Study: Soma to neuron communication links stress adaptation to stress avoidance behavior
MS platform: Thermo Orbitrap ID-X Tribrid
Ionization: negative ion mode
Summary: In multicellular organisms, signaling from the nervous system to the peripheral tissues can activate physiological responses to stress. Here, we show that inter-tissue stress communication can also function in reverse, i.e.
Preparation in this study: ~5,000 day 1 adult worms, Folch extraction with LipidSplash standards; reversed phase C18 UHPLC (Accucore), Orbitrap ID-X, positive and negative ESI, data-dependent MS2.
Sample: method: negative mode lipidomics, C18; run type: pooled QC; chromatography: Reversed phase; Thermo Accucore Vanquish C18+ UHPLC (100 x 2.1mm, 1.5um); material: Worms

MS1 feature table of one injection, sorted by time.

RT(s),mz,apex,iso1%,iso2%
277,541.3745,5.0e4,-,-
277,800.5076,4.4e4,-,-
277,483.3689,4.3e4,-,-
278,928.5550,1.9e5,60,-
278,383.2436,7.0e4,-,-
278,551.4681,6.0e4,-,-
278,454.3981,5.4e4,-,-
278,913.5632,5.0e4,-,-
278,583.3851,4.5e4,-,-
280,577.2329,1.8e5,50,-
281,313.0784,3.9e5,-,-
281,943.3731,3.5e5,47,-
281,515.1265,1.4e5,39,-
281,297.0471,1.4e5,-,-
281,870.5491,8.8e4,-,-
281,832.5341,5.8e4,-,-
281,537.4522,5.1e4,-,-
281,590.3826,5.1e4,-,-
281,353.1966,4.5e4,-,-
283,453.3947,1.8e5,-,-
283,942.5696,7.6e4,-,-
283,517.3017,6.4e4,-,-
283,441.2492,5.3e4,-,-
283,299.0061,4.3e4,-,-
284,435.1513,1.6e5,-,-
284,471.3327,6.7e4,-,-
284,774.4922,5.1e4,-,-
284,844.5332,4.8e4,-,-
286,742.4437,1.3e5,-,-
286,876.5379,7.1e4,-,-
287,524.2765,9.4e4,-,-
287,513.4160,7.1e4,-,-
289,435.3146,1.9e5,-,-
289,856.5336,1.8e5,42,-
289,897.5681,7.9e4,-,-
290,415.2336,2.3e5,-,-
290,387.1658,1.7e5,-,-
290,503.2137,1.7e5,-,-
290,431.1927,1.5e5,-,-
290,471.2233,1.4e5,-,-
290,581.1916,1.3e5,-,-
290,357.2280,1.3e5,-,-
290,827.0505,1.2e5,-,-
290,277.1293,1.1e5,-,-
290,345.2281,1.1e5,-,-
290,373.1502,1.1e5,-,-
290,481.2288,9.6e4,-,-
290,315.1085,9.3e4,-,-
290,325.1293,8.0e4,-,-
290,475.2914,7.2e4,-,-
290,454.1929,6.3e4,-,-
290,561.2915,6.1e4,-,-
290,371.1344,5.9e4,-,-
292,287.1136,3.9e5,-,-
292,533.4550,3.6e5,-,-
292,275.1499,3.3e5,-,-
292,433.1127,2.4e5,-,-
292,371.1709,2.3e5,-,-
292,407.1920,2.3e5,-,-
292,291.1450,2.1e5,-,-
292,385.1864,2.0e5,-,-
292,405.2127,2.0e5,-,-
292,484.2132,2.0e5,-,-
292,419.1920,1.9e5,-,-
292,357.1552,1.9e5,-,-
292,343.1396,1.8e5,-,-
292,313.1656,1.8e5,-,-
292,812.5075,1.7e5,-,-
292,285.1707,1.6e5,-,-
292,503.2497,1.6e5,-,-
292,828.5024,1.6e5,-,-
292,427.1142,1.5e5,-,-
292,355.1580,1.5e5,-,-
292,391.1607,1.5e5,-,-
292,427.1972,1.5e5,-,-
292,341.1966,1.4e5,-,-
292,571.3846,1.4e5,-,-
292,810.4915,1.4e5,49,-
292,271.0824,1.3e5,-,-
292,432.1934,1.3e5,-,-
292,261.1342,1.2e5,-,-
292,826.4868,1.2e5,-,-
292,373.2228,1.2e5,-,-
292,432.1136,1.1e5,-,-
292,808.4757,1.1e5,-,-
292,329.1969,1.1e5,-,-
292,355.1396,1.1e5,-,-
292,289.0929,1.1e5,-,-
292,457.2086,1.1e5,-,-
292,591.3022,1.1e5,-,-
292,487.2548,1.0e5,-,-
292,509.2600,1.0e5,-,-
292,469.2284,1.0e5,-,-
292,487.2184,9.8e4,-,-
292,753.4496,9.6e4,-,-
292,310.2023,9.4e4,-,-
292,473.2028,9.1e4,-,-
292,430.1131,9.0e4,-,-
292,437.2389,9.0e4,-,-
292,501.3069,8.8e4,-,-
292,529.2654,8.0e4,-,-
292,301.0929,8.0e4,-,-
292,463.2547,7.5e4,-,-
292,385.1501,7.5e4,-,-
292,485.3480,7.4e4,-,-
292,358.1949,7.1e4,-,-
292,429.1765,6.8e4,-,-
292,390.1848,6.4e4,-,-
292,387.2750,6.3e4,-,-
292,494.2239,6.3e4,-,-
292,846.5133,5.6e4,-,-
294,373.1865,3.7e5,24,-
294,345.1552,3.3e5,-,-
294,391.1970,2.4e5,-,-
294,317.1241,2.3e5,-,-
294,395.1919,2.1e5,-,-
294,473.2825,1.9e5,-,-
294,315.1812,1.9e5,-,-
294,259.0821,1.8e5,-,-
294,405.1764,1.7e5,-,-
294,413.2209,1.7e5,-,-
294,399.2386,1.6e5,-,-
294,477.2702,1.6e5,-,-
294,285.0980,1.6e5,-,-
294,399.2022,1.5e5,-,-
294,890.5752,1.5e5,-,-
294,433.2441,1.5e5,-,-
294,508.2814,1.3e5,-,-
294,363.1660,1.3e5,-,-
294,329.2332,1.3e5,-,-
294,447.2599,1.3e5,-,-
294,475.2182,1.2e5,-,-
294,399.1658,1.2e5,-,-
294,349.1503,1.2e5,-,-
294,347.1345,1.2e5,-,-
294,421.2441,1.1e5,-,-
294,419.2647,1.1e5,-,-
294,255.2521,1.0e5,-,-
294,383.1709,1.0e5,-,-
294,311.1135,9.8e4,-,-
294,471.2599,9.1e4,-,-
294,360.1745,8.8e4,-,-
294,429.2854,7.8e4,-,-
294,341.1237,7.8e4,-,-
294,391.2334,7.6e4,-,-
294,431.2648,7.3e4,-,-
294,415.2701,6.6e4,-,-
294,545.2966,6.6e4,-,-
294,353.1603,6.0e4,-,-
294,302.1691,6.0e4,-,-
295,577.2330,3.2e5,-,-
295,497.4209,1.4e5,48,-
295,501.2701,1.2e5,-,-
295,303.1085,1.2e5,-,-
295,900.5382,1.1e5,-,-
295,397.1865,9.3e4,-,-
295,388.2056,7.1e4,-,-
295,833.5369,5.7e4,-,-
295,523.2759,5.3e4,-,-
295,323.1499,5.1e4,-,-
297,489.3431,2.9e5,-,-
297,491.3588,2.3e5,-,-
297,513.3430,6.9e4,-,-
297,359.2438,5.0e4,-,-
297,427.2698,4.5e4,-,-
298,445.2544,2.9e5,-,-
298,288.2924,1.7e5,-,-
298,920.5643,1.6e5,50,-
298,305.1605,1.5e5,-,-
298,296.2674,1.4e5,-,-
298,510.2288,1.1e5,-,-
298,493.4262,8.8e4,-,-
298,377.2361,8.7e4,-,-
298,798.4923,7.6e4,-,-
298,309.1707,7.3e4,-,-
298,432.2318,6.5e4,-,-
298,467.4105,5.4e4,-,-
300,399.3112,1.5e5,-,-
300,858.5490,1.2e5,72,-
300,772.5127,9.0e4,-,-
300,874.5803,8.4e4,-,-
300,814.4871,7.8e4,-,-
300,437.3997,7.2e4,-,-
300,393.2127,7.1e4,-,-
300,390.3122,6.7e4,-,-
301,478.3302,3.0e5,-,-
303,788.5076,9.3e4,-,-
303,509.1702,7.2e4,-,-
303,485.2390,6.1e4,-,-
304,341.3058,1.0e5,-,-
304,832.5337,5.2e4,-,-
304,892.5333,4.7e4,-,-
306,381.2069,1.1e5,31,-
307,480.3459,2.3e5,-,-
307,872.5649,2.1e5,52,-
307,796.4766,5.3e4,-,-
307,789.5114,4.5e4,-,-
309,882.5496,2.4e5,54,15
309,280.2363,5.2e4,-,-
309,864.5394,4.3e4,-,-
